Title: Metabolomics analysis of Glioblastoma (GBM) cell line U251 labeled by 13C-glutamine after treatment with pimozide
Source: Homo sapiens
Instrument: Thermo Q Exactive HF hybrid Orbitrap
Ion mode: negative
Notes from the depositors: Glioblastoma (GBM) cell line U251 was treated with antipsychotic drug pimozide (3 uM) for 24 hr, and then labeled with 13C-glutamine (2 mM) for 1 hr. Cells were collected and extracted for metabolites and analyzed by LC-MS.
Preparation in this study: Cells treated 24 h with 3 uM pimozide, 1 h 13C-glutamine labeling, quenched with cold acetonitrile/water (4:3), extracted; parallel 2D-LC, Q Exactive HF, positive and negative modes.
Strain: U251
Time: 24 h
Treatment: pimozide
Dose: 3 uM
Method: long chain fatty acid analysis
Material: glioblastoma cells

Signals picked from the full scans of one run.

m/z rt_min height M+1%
405.018 6.16 1.7e5 -
523.311 6.16 1.4e5 -
430.093 6.16 1.0e5 -
730.369 6.18 2.6e5 48
264.992 6.18 1.3e5 -
191.108 6.19 4.7e5 -
241.056 6.20 1.2e5 -
355.064 6.20 2.5e5 -
525.230 6.20 9.1e4 -
229.181 6.20 2.3e5 -
240.060 6.20 2.0e5 -
223.029 6.21 2.9e5 -
307.001 6.22 1.1e5 -
355.140 6.22 1.9e5 22
299.014 6.22 9.1e4 -
258.153 6.23 3.4e5 25
239.129 6.23 2.5e5 -
391.000 6.24 1.3e5 -
401.005 6.24 9.1e4 -
358.995 6.24 1.5e5 -
207.139 6.24 1.1e5 -
202.987 6.24 1.3e5 -
457.245 6.26 2.5e5 28
557.298 6.26 1.3e5 -
471.260 6.26 2.7e5 30
665.391 6.26 9.6e4 -
386.068 6.27 8.9e4 -
335.148 6.27 2.3e5 -
305.150 6.27 1.2e5 -
227.166 6.27 2.5e5 -
217.003 6.27 1.4e5 -
529.276 6.28 9.3e4 46
382.073 6.28 2.2e5 -
343.177 6.28 1.6e5 -
251.129 6.28 1.1e5 -
289.087 6.29 5.9e5 19
338.122 6.29 1.4e5 15
321.132 6.30 3.4e5 -
353.069 6.30 9.1e4 -
445.186 6.34 8.9e4 -
